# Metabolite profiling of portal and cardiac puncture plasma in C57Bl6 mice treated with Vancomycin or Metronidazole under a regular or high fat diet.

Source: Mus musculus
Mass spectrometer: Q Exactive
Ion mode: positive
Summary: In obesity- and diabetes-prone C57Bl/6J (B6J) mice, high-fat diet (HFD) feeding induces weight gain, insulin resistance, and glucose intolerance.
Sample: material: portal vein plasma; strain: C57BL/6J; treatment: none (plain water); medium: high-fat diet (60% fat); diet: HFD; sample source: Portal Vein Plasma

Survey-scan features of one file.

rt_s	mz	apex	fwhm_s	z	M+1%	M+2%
476	697.333	2.4e5	3	1	34	-
476	629.346	8.7e5	4	1	30	5
476	645.320	2.7e5	3	1	29	-
476	504.303	4.7e5	3	1	28	-
476	627.330	2.3e5	3	1	27	-
476	421.257	1.8e5	5	-	-	-
476	344.981	1.7e5	3	-	-	-
477	329.007	5.6e5	3	-	-	-
477	646.119	2.5e5	3	1	19	-
477	492.306	1.9e5	4	1	27	-
477	653.346	1.9e5	4	-	-	-
477	149.992	2.4e6	4	1	4	7
477	165.966	9.9e5	3	1	5	14
477	520.314	9.7e5	3	1	31	8
477	313.033	8.7e5	4	-	-	-
477	372.049	7.5e5	3	1	12	8
477	348.068	4.6e5	6	1	13	-
477	578.133	3.5e5	3	1	20	-
477	535.092	2.4e5	3	1	20	-
477	102.127	2.6e6	2	-	-	-
477	356.075	2.2e6	3	1	11	-
477	245.047	1.1e6	3	1	8	-
477	261.021	4.9e5	3	-	-	-
477	467.105	4.1e5	3	1	17	-
477	522.354	3.5e5	5	-	-	-
477	758.562	2.6e5	7	1	46	-
477	130.086	2.5e5	3	-	-	-
477	689.161	2.4e5	2	1	25	-
477	91.051	2.0e5	4	-	-	-
477	572.326	1.8e5	3	1	28	-
478	504.339	1.9e6	3	1	29	3
478	615.367	5.3e5	3	1	29	8
478	120.101	1.1e6	2	-	-	-
478	131.081	2.2e5	4	-	-	-
478	782.562	1.7e5	5	1	43	26
478	118.060	5.2e5	1	-	-	-
478	546.350	4.4e5	5	1	32	-
478	786.593	1.8e5	8	1	59	29
479	550.288	3.4e5	3	1	22	11
479	601.316	2.2e5	3	1	40	-
479	468.306	2.1e6	3	1	26	-
479	490.288	1.1e6	3	1	23	-
479	512.332	8.5e5	3	1	28	5
479	506.261	6.1e5	3	1	24	8
479	534.314	5.1e5	3	1	28	-
479	156.016	6.4e5	3	1	4	8
479	140.042	3.4e5	3	-	-	-
479	474.288	3.1e5	6	1	19	-
479	90.058	1.9e5	4	-	-	-
480	118.060	1.1e6	2	1	4	-
480	131.117	3.7e5	3	-	-	-
480	355.279	9.6e5	3	1	18	1
480	102.127	2.9e6	7	-	-	-
480	143.153	5.3e5	105	-	-	-
481	139.122	3.8e5	132	-	-	-
481	104.106	5.3e5	1	-	-	-
481	487.296	4.3e5	5	2	47	-
481	304.173	3.6e5	6	-	-	-
481	114.091	5.0e5	4	-	-	-
481	106.086	3.4e5	3	-	-	-
481	133.060	1.6e6	1	-	-	-
481	100.111	2.1e5	27	-	-	-
482	171.185	8.6e5	47	-	-	-
482	75.099	6.0e5	18	-	-	-
482	173.077	3.2e5	13	-	-	-
482	563.798	1.9e5	3	2	65	-
483	143.117	9.2e5	4	1	6	-
483	552.808	2.1e5	4	2	65	-
483	530.826	1.8e5	5	1	23	-
483	126.091	6.0e5	4	1	8	-
483	134.044	5.5e5	6	1	6	-
483	173.200	3.6e5	207	-	-	-
483	429.243	2.3e5	4	1	20	-
483	254.134	1.8e5	2	-	-	-
483	217.103	1.8e5	13	-	-	-
483	334.257	4.9e5	3	1	19	-
484	87.055	5.6e5	2	-	-	-
484	171.016	2.2e6	1	-	-	-
484	120.003	6.7e5	2	-	-	-
484	116.034	3.3e5	2	-	-	-
484	562.323	2.8e5	5	1	35	-
484	204.675	2.3e5	3	-	-	-
484	541.817	2.2e5	3	-	-	-
484	418.294	1.7e5	3	2	54	-
484	192.998	1.1e6	3	1	5	7
484	542.319	5.2e5	4	-	-	-
484	331.057	3.3e5	2	1	4	-
484	154.047	3.1e5	2	-	-	-
484	208.971	2.9e5	3	-	-	-
485	177.024	1.7e6	3	1	5	-
485	518.319	1.3e6	5	1	25	-
485	546.350	4.5e5	4	-	-	-
485	354.137	2.7e5	3	1	21	-
485	120.003	8.5e5	3	-	-	-
485	478.060	2.2e5	3	-	-	-
485	135.976	1.8e5	5	-	-	-
485	195.122	6.4e5	28	1	9	-
486	152.067	7.5e5	3	1	9	-
486	421.038	4.2e5	3	1	19	-
486	427.300	3.8e5	5	1	13	-
486	302.017	3.6e5	5	-	-	-
486	175.082	2.4e5	3	-	-	-
486	443.270	1.9e5	4	2	49	-
486	213.037	1.7e5	3	-	-	-
486	344.011	5.6e5	6	1	13	-
486	169.057	5.4e5	1	-	-	-
487	233.075	2.9e5	14	1	11	-
487	383.962	2.1e5	5	1	19	-
487	389.970	1.9e5	5	1	17	-
487	102.127	2.8e6	3	-	-	-
487	367.989	9.9e5	5	1	10	-
487	427.801	1.7e5	5	-	-	-
487	147.076	8.1e5	1	-	-	-
488	345.136	9.5e5	3	1	15	-
488	130.049	6.5e5	1	-	-	-
488	214.084	1.9e5	2	-	-	-
488	348.745	1.7e5	4	2	45	-
488	496.301	6.4e5	8	2	43	-
488	171.148	8.1e5	12	-	-	-
488	182.984	3.0e5	14	1	7	-
489	116.070	4.5e5	1	-	-	-
489	151.143	2.7e6	3	1	7	-
489	102.127	2.8e6	6	-	-	-
489	84.044	4.0e5	1	-	-	-
490	84.044	1.1e6	1	-	-	-
490	509.309	2.7e5	4	2	40	-
491	492.076	3.6e5	4	1	21	-
491	239.147	2.3e5	26	-	-	-
491	130.043	2.0e5	3	-	-	-
491	272.206	2.5e5	6	-	-	-
491	203.113	3.4e5	3	-	-	-
492	315.125	1.1e6	4	-	-	-
492	127.049	4.7e5	3	-	-	-
492	302.157	3.2e5	3	-	-	-
492	131.046	2.3e5	4	-	-	-
492	244.586	6.5e5	4	2	28	-
492	84.044	2.1e6	2	1	4	-
492	70.065	1.9e6	1	-	-	-
492	207.013	1.2e6	5	-	-	-
492	488.164	1.0e6	3	1	32	5
492	219.096	6.1e5	4	-	-	-
492	359.089	5.3e5	5	-	-	-
492	168.005	4.1e5	4	-	-	-
492	300.199	1.9e5	17	-	-	-
492	510.146	1.9e5	5	-	-	-
492	167.021	1.3e6	5	1	6	12
492	247.165	1.1e6	10	-	-	-
492	171.075	7.1e5	3	-	-	-
492	337.107	4.9e5	5	-	-	-
492	170.055	4.0e5	5	-	-	-
492	116.065	3.0e5	2	-	-	-
492	526.120	2.8e5	4	-	-	-
493	191.039	2.7e6	6	1	6	-
493	290.158	2.0e6	3	1	16	-
493	101.070	1.3e6	4	-	-	-
493	148.073	1.2e6	4	-	-	-
493	161.091	4.2e5	3	-	-	-
493	186.028	2.0e5	4	-	-	-
493	375.062	2.2e5	4	-	-	-
493	222.987	2.1e5	5	-	-	-
493	124.086	1.8e5	9	-	-	-
493	203.138	8.2e5	3	1	7	-
493	527.139	3.6e5	3	-	-	-
493	71.068	1.7e5	4	-	-	-
493	183.073	2.1e5	4	-	-	-
493	231.132	2.0e5	3	-	-	-
495	160.034	7.4e5	3	-	-	-
495	269.693	1.9e5	2	2	51	-
495	114.066	1.8e5	7	-	-	-
495	240.100	4.5e5	4	-	-	-
495	138.052	1.1e6	2	1	6	-
495	360.135	3.0e5	3	1	17	-
495	413.320	2.1e5	4	-	-	-
495	534.313	1.9e5	3	1	23	-
496	518.816	4.8e5	6	2	54	-
496	151.096	4.0e5	27	-	-	-
496	217.128	3.9e5	2	-	-	-
496	276.178	3.2e5	3	1	13	-
497	240.179	1.8e5	5	-	-	-
497	220.018	5.9e5	4	1	10	32
498	102.127	2.6e6	8	-	-	-
499	243.182	1.2e6	3	1	15	37
499	105.112	9.5e5	4	-	-	-
499	207.205	8.4e5	2	-	-	-
500	531.322	1.7e5	4	-	-	-
500	105.103	1.7e6	4	-	-	-
501	90.976	2.6e5	12	-	-	-
501	148.113	2.0e5	6	-	-	-
502	365.114	9.9e5	4	1	22	-
502	199.156	2.9e5	3	-	-	-
502	81.017	3.3e5	31	-	-	-
503	173.077	2.2e5	5	-	-	-
504	357.294	4.6e5	3	1	17	-
504	102.127	2.6e6	5	-	-	-
504	540.327	1.4e6	6	2	58	-
504	385.289	4.7e5	4	1	21	-
504	276.142	4.2e5	3	-	-	-
505	136.047	2.7e6	1	-	-	-
505	376.214	5.1e5	5	-	-	-
505	111.020	1.6e5	2	-	-	-
